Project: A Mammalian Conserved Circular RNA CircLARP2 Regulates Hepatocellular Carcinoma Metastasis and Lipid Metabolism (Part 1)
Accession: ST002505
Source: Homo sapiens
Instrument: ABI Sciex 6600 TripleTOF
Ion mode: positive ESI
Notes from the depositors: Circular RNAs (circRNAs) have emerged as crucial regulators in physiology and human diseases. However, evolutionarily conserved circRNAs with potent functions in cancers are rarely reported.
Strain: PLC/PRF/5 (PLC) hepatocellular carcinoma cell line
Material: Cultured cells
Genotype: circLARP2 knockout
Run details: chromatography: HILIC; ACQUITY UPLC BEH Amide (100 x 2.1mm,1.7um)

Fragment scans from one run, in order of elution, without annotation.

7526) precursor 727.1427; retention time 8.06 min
70.0599|0.06 84.0741|0.06 130.0845|0.18 147.1095|1.00 161.0818|0.06 405.0131|0.06 551.0883|0.06

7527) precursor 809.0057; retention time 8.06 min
97.0284|0.52 176.9886|0.09 274.9634|0.18 274.9820|0.18 292.9865|0.18 307.0294|0.18 307.0442|0.09 325.0162|0.09 404.0352|0.09 405.0159|1.00 484.9649|0.45 484.9803|0.18 501.0234|0.09 617.2501|0.09 809.0010|0.18

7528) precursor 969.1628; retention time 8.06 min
72.0833|0.11 86.0987|0.11 244.1294|0.11 341.1567|0.11 389.1232|1.00 565.1539|0.11 627.3246|0.11 726.3459|0.11 809.0689|0.11 809.4606|0.11 881.4172|0.11 969.1736|0.34

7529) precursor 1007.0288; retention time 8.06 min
426.0018|0.20 426.0221|0.40 426.9624|0.40 426.9972|0.80 427.0756|0.40 427.0988|1.00 427.1221|0.40 429.0352|0.20 602.9846|0.20 603.0433|0.60 750.9864|0.20 751.0172|0.60 830.0032|0.20 830.9710|0.40 830.9913|0.60 831.0358|0.40 831.0641|0.20 935.4031|0.20 985.5290|0.20 1007.0183|0.40

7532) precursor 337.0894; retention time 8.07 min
70.0647|0.14 84.0419|0.14 97.0299|0.29 98.9858|0.14 108.0510|0.29 125.0835|1.00 158.9400|0.14 175.1224|0.14 182.0818|0.14 220.9093|0.29 238.9190|0.29 238.9451|0.29

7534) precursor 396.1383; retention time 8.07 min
70.0635|0.04 84.0522|0.04 92.0501|0.04 120.0464|1.00 130.0542|0.07 138.0648|0.07 166.0492|0.04 166.0637|0.07 167.0703|0.04 168.0707|0.07 184.0325|0.04 184.0763|0.11 184.0935|0.04 184.1030|0.04 196.0590|0.04 214.0748|0.04 241.0786|0.04 256.8839|0.04 256.9109|0.04 259.0754|0.04 259.0958|0.04 264.1119|0.04

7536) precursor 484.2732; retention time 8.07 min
70.0623|0.01 76.0399|0.01 84.0741|0.02 84.0844|0.06 130.0446|0.04 130.0558|0.03 131.0416|0.03 136.0725|0.02 162.0286|0.02 177.0280|0.10 179.0530|0.04 199.0612|0.03 199.0751|0.02 208.9981|0.05 211.0244|0.05 231.0418|0.14 235.0146|0.11 257.0821|0.03 298.0499|0.02 351.2308|0.08 351.2650|0.03 355.0784|0.21 369.2268|0.02 369.2538|0.04 369.2754|0.02 409.0506|0.02 409.0761|0.02 484.2755|1.00

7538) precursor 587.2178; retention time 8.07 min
136.0545|0.03 180.0906|1.00 184.0706|0.06 186.0836|0.03 366.1416|0.03 454.1957|0.03 569.2206|0.03 587.2167|0.06

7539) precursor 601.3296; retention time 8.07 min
70.0635|0.07 129.1009|0.07 175.1186|0.07 180.0849|0.07 195.1295|0.07 200.9272|0.07 213.1075|0.07 213.1240|0.34 310.1598|0.20 310.1746|0.14 404.9965|0.07 405.9812|0.07 407.2252|1.00 472.1101|0.07 486.2721|0.07 504.2499|0.14 504.2972|0.14 601.3265|0.40

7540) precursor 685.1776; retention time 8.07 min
70.0717|0.09 104.0542|0.04 120.0787|0.04 155.0857|0.09 177.0336|0.04 219.0897|0.04 231.0376|0.09 243.0988|0.04 252.1246|0.04 263.1376|0.04 271.0837|0.04 280.0339|0.04 281.0247|0.04 288.0742|0.04 306.0677|0.04 355.0651|0.09 406.0832|0.13 429.0850|0.04 453.0943|0.09 453.1063|0.04 481.0925|0.13 481.1017|0.18 507.1191|0.09 530.0071|0.09 556.1475|0.45 556.1773|0.13 610.1699|0.29 685.1745|1.00

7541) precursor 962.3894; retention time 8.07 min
86.0949|0.03 204.0787|0.03 341.2011|0.06 374.1575|0.15 374.1928|0.12 375.1802|0.03 435.2225|0.06 435.2313|0.03 528.1389|0.03 528.1971|0.09 556.1342|0.03 612.2891|0.03 627.2759|0.06 627.3040|0.09 627.3498|0.06 628.2758|0.03 628.2969|0.03 628.3216|0.03 683.3402|0.06 755.3294|0.03 800.3278|0.06 800.3438|0.03 812.3304|0.03 893.4405|0.03 911.4148|0.03 943.9675|0.03 959.9659|0.03 962.3882|1.00

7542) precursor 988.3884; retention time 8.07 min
452.2393|0.50 473.2191|1.00 955.9515|0.50 962.4100|0.50 985.3005|0.50 985.3446|0.50

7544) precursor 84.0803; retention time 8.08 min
41.0409|0.50 56.0541|1.00 84.0767|0.50

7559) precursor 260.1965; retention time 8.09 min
70.0623|0.17 71.0479|0.08 72.0475|0.17 84.0844|0.77 86.0935|0.17 97.0257|0.08 98.9788|0.08 99.0445|0.08 100.0765|1.00 110.0348|0.17 127.0350|0.08 136.9261|0.25 144.0981|0.41 171.1414|0.08 200.9131|0.08

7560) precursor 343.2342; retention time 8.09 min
58.0623|0.33 70.0587|0.33 72.0761|0.33 84.0457|0.33 84.0753|0.67 97.0243|0.33 100.0708|0.33 110.0658|0.33 128.0714|1.00 144.0711|0.33 150.0522|0.67 158.0695|0.33 211.0712|0.33 215.1328|0.33 215.1472|0.33 221.1180|0.33 246.1073|0.33 262.8845|0.67 262.9050|0.67 263.1534|1.00

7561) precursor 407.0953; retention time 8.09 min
70.0599|0.20 84.0418|0.20 84.0509|0.10 84.0779|0.20 97.0284|0.51 98.0304|0.20 99.0263|0.10 102.0457|0.10 102.0542|0.10 112.0486|0.10 130.0894|0.10 131.0496|0.10 138.0515|0.10 147.1044|0.10 148.0587|0.10 151.0954|0.10 178.0633|0.30 195.0842|1.00 196.0884|0.20 220.0641|0.20 246.0764|0.30 246.0963|0.20 274.0670|0.20 274.0996|0.20 291.1230|0.20 389.0761|0.20 389.1288|0.20 390.0635|0.20

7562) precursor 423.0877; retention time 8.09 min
69.0334|0.09 72.0761|0.09 97.0298|1.00 98.0332|0.94 100.0554|0.09 112.0486|0.09 113.0325|0.09 113.0415|0.09 129.1008|0.09 130.0493|0.09 150.1055|0.37 167.1246|0.19 176.9905|0.09 177.9977|0.19 192.0694|0.09 193.0697|0.09 194.0766|0.09 210.0516|0.09 211.0712|0.09 211.1140|0.46 226.9271|0.09 227.0541|0.09 228.0589|0.09 234.0932|0.09 253.1384|0.09 262.1126|0.28 288.1074|0.09 290.1216|0.19

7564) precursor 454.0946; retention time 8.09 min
70.0599|0.20 97.0284|0.40 110.0245|0.20 110.0407|0.40 120.0463|0.40 121.0491|0.40 128.0475|0.40 196.0687|0.20 224.0678|0.20 225.0618|1.00 242.0656|0.20 254.0806|0.20 374.0702|0.20

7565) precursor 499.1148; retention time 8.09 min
177.0316|0.50 192.0285|0.50 209.0975|0.50 231.0352|0.50 233.0710|0.50 235.0144|0.50 260.0940|0.50 288.1074|0.50 326.0379|1.00 370.0640|0.50 370.0857|0.50

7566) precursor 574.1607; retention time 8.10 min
70.0646|0.33 72.0821|0.33 136.0576|0.67 138.0564|1.00 168.0615|0.67 170.0475|0.33 203.1141|0.33 204.0785|0.67 213.1197|0.33 380.1089|0.67 428.0287|0.67 428.0403|0.67

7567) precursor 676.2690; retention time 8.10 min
70.0635|0.67 74.0568|0.33 86.0961|0.67 86.1039|0.33 98.0568|1.00 104.0556|1.00 120.0817|0.67 132.0989|0.33 146.0649|0.67 155.0873|0.33 171.1083|0.33 174.0620|0.67 184.0742|0.33 199.0967|0.33 227.1049|0.67 228.1353|0.33 446.2523|0.33 547.2585|0.33 590.3088|0.33 598.3628|0.33 620.8408|0.67 640.3151|0.33 658.2934|0.33

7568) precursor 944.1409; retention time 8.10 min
325.0973|0.03 330.0695|0.03 335.0794|0.07 335.0974|0.03 428.0025|0.03 428.0229|0.07 437.1209|0.03 437.1473|0.10 517.1166|0.13 517.1262|0.07 535.1403|0.03 753.3759|0.03 926.1173|0.07 926.1516|0.03 941.0159|0.03 941.2401|0.03 944.1437|1.00

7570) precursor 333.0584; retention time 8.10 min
69.0322|0.10 78.0292|0.10 80.0543|0.20 85.0315|0.20 97.0257|0.30 98.9802|0.20 106.0359|0.10 111.0513|0.10 115.0403|0.10 119.0292|0.10 123.0564|0.83 124.0592|0.10 130.0557|0.20 136.0642|1.00 136.9310|0.20 137.0642|0.10 139.0406|0.10 186.0796|0.10 200.9310|0.10 207.0826|0.10 216.9028|0.10 232.0830|0.10 234.8808|0.10 234.9174|0.10

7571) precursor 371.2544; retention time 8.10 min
84.0741|1.00 85.0860|1.00 101.0558|0.50 111.0469|1.00 186.0202|0.50 197.1583|1.00 203.0520|0.50 242.1465|0.50 243.1687|1.00

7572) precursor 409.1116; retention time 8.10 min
70.0623|0.07 84.0547|0.22 97.0257|0.07 123.0767|0.07 134.0750|0.15 136.0625|0.07 136.0904|0.22 151.0971|0.47 151.1109|0.07 153.0605|0.07 176.0849|0.07 180.0772|0.15 181.0440|0.07 196.0766|0.07 197.1011|1.00 209.0874|0.07 212.0584|0.07 239.1230|0.07 275.1102|0.07 276.0877|0.07 288.0454|0.07 288.0668|0.15 288.0811|0.07 294.1012|0.07 296.0540|0.07 329.1536|0.07 391.0854|0.07 392.1505|0.07

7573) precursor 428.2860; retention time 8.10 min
130.0509|0.06 136.0592|1.00 177.0372|0.07 231.0395|0.04 232.0359|0.04 348.0747|0.07 428.2904|0.04

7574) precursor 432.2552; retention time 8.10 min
89.0521|0.09 115.0886|0.09 127.0509|0.09 129.1023|0.17 130.0445|0.09 133.0908|0.26 136.0625|0.09 175.1129|0.17 175.1222|0.09 184.0685|0.09 204.1127|0.09 333.9742|0.09 361.1758|0.09 414.2220|0.09 414.2505|0.09 415.2236|0.17 415.2522|0.09 432.2545|1.00

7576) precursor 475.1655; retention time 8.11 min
70.0658|1.00 84.0457|0.33 97.0271|0.33 102.0514|0.33 134.0392|0.33 152.0486|0.33 156.0618|0.33 182.0741|0.33 183.0728|0.33 185.0918|1.00 195.0724|0.67 213.0828|1.00 227.0689|0.33 227.0880|0.33 227.0943|0.67 245.0701|0.67 245.0789|0.33 245.0921|0.33 325.1074|0.33 342.1255|0.33 360.1376|0.67 377.0548|0.33 440.1198|0.33

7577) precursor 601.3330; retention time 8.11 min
70.0646|0.06 126.0534|0.06 175.1148|0.06 200.9290|0.06 213.1258|0.25 292.1717|0.06 310.1793|0.19 405.0131|0.06 407.2333|1.00 503.3001|0.06 504.2463|0.06 504.2684|0.06 504.2905|0.19 599.4633|0.06 601.3364|0.88

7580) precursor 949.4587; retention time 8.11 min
352.1028|0.33 455.2351|0.33 620.7532|0.33 903.3503|0.33 908.8281|0.33 910.9941|0.33 949.4620|1.00

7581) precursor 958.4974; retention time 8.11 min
70.0682|0.33 86.0987|0.67 540.2658|0.33 918.3634|0.33 918.4315|1.00 918.4656|0.67 918.9043|0.33 918.9299|0.67 918.9767|0.67 940.3047|0.33 942.7496|0.33

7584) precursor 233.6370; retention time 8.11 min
56.0446|0.33 58.0612|0.33 58.0698|0.67 84.0818|0.67 84.0882|0.33 86.0061|0.33 111.0379|0.33 112.0352|0.33 123.0595|1.00 128.1000|0.33 130.0974|0.33 136.0510|0.33 161.0782|0.67 162.0875|0.67

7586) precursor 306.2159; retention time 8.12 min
46.0641|1.00 58.0655|1.00 76.0398|1.00 84.0792|1.00 97.0201|1.00 112.0457|1.00

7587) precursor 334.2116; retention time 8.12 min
58.0644|0.25 76.0324|0.25 84.0418|0.50 97.0257|0.25 102.0528|0.25 124.0530|0.25 128.0093|0.25 130.0589|0.50 132.0004|0.25 136.0592|0.75 142.0475|0.25 155.0786|0.25 159.0941|0.25 168.0669|0.25 170.0420|0.25 187.0643|0.50 188.0650|0.25 200.0317|0.25 280.8690|0.25 298.8896|0.25 306.2124|1.00 306.2247|0.25

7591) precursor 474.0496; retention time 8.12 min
97.0492|0.50 136.0674|0.25 182.0778|1.00 262.0398|0.25 262.1058|0.25 291.0462|0.25 309.0740|0.25 339.0783|0.25 376.0622|0.75 376.0813|0.50 389.0372|0.25 394.0310|0.25 394.0645|0.25 394.0869|0.75 438.8206|0.25 439.1386|0.25 439.1562|0.25

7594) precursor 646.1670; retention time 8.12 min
177.0372|0.25 179.0491|0.10 211.0139|0.10 231.0502|0.25 271.0858|0.15 303.0608|0.15 306.0723|0.20 355.0780|0.94 397.0914|0.68 421.0739|0.58 421.1056|0.20 463.0910|0.36 466.1017|0.15 481.1105|1.00 481.1320|0.35 484.1080|0.67 499.0876|0.15 499.1253|0.15 517.1069|0.15 526.1284|0.25 535.1011|0.15 535.1336|0.25 592.1161|0.25 610.1103|0.20 610.1311|0.50 610.1971|0.20 628.1484|0.26 646.1634|0.25

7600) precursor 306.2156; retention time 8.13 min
128.1000|1.00

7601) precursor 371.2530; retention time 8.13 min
58.0666|0.25 70.0611|0.25 84.0457|0.25 84.0805|1.00 85.0808|0.25 129.0528|0.50 144.1065|0.50 183.0652|0.25 225.1208|0.25 241.1591|0.25 242.1595|0.50 243.1555|0.50 243.1731|0.50 263.1282|0.25 298.1928|0.25 326.1191|0.25 326.1978|0.25

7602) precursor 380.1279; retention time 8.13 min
86.0974|0.33 99.0459|0.33 138.0514|0.33 142.0793|0.33 151.9758|0.33 168.0542|0.33 168.0760|0.33 169.0576|0.33 177.0634|0.33 184.0971|1.00 259.0978|0.33 278.0571|0.67 278.0665|0.33 278.0806|0.67 291.0869|0.33 293.1091|0.33 371.2570|0.33

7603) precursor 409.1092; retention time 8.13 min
84.0547|0.10 97.0312|0.10 114.0522|0.05 119.0583|0.05 134.0734|0.10 136.0937|0.05 151.0971|0.10 153.1179|0.05 156.0706|0.05 180.0659|0.05 181.0591|0.10 197.1050|1.00 239.1165|0.10 248.1064|0.05 296.0419|0.05 296.0685|0.05 311.1006|0.05 409.1127|0.05

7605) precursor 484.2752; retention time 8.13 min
84.0805|0.03 351.2384|0.04 369.2561|0.01 484.2780|1.00

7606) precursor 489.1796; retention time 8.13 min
70.0623|0.07 85.0250|0.07 147.1095|0.07 199.1066|0.07 227.0901|0.07 245.0700|0.07 245.0854|0.07 259.0842|0.07 264.0248|0.07 264.0477|0.07 351.2331|0.07 351.2542|0.07 360.0443|0.07 369.2210|0.07 484.2780|1.00 484.3028|0.43

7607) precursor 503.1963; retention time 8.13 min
97.0312|0.92 98.0318|1.00 102.0528|0.20 115.0433|0.10 176.9904|0.10 195.0959|0.10 214.0273|0.10 227.0583|0.10 228.0546|0.20 228.0673|0.49 256.9467|0.10 258.0742|0.10 258.9010|0.10 259.0887|0.20 274.9540|0.10 277.0926|0.10 290.0330|0.20 308.0225|0.20 308.0348|0.10 338.1241|0.10 338.1371|0.10 372.9458|0.20 373.9424|0.10 458.0788|0.20 485.9958|0.20 503.1928|0.10

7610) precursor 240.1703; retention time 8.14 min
58.0634|1.00 84.0831|0.50 128.1144|1.00 150.0867|0.50 165.0711|1.00 195.1079|0.50

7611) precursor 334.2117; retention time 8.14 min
76.0423|0.33 84.0393|0.33 128.0985|0.33 130.0462|0.33 142.0443|0.33 184.0744|0.33 256.9695|0.67 280.8787|0.33 306.2103|1.00

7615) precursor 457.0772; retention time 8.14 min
139.0307|0.50 184.0706|0.50 245.0747|0.50 245.0989|0.50 257.0708|0.50 261.0243|0.50 295.0759|0.50 323.0637|0.50 341.0766|0.50 341.0948|1.00

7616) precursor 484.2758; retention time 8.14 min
84.0793|0.02 177.0299|0.01 351.2414|0.05 355.0704|0.01 369.2430|0.01 484.2724|1.00

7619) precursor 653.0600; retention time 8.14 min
70.0623|0.25 101.0658|0.25 136.0725|0.25 147.1062|0.75 147.1164|1.00 204.0827|0.25 329.0162|0.25 506.9451|1.00 506.9641|0.75 506.9863|0.50 554.9352|0.25

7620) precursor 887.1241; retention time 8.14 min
72.0774|0.33 222.1098|0.67 278.0645|0.67 330.0570|0.33 380.1339|0.67 428.0262|0.33 460.0664|0.33 460.0905|1.00 460.1116|0.67 478.0859|0.33 478.1043|0.33 546.1681|0.33 546.1976|0.33 852.3005|1.00 869.0585|0.33 869.1828|0.33 870.3101|0.33 870.3391|0.33 884.3909|0.33

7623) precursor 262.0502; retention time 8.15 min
60.0808|0.04 71.0728|0.08 84.0754|0.03 86.0949|0.43 158.9560|0.16 166.9577|0.06 184.9658|1.00 202.9721|0.07 244.0309|0.03

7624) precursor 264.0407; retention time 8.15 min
60.0830|0.05 73.0277|0.05 86.1014|0.29 97.0299|0.05 98.0611|0.10 102.0557|0.05 124.9971|0.10 125.0065|0.07 144.0679|0.05 166.0565|0.05 184.0706|1.00 186.9588|0.21 246.1141|0.05
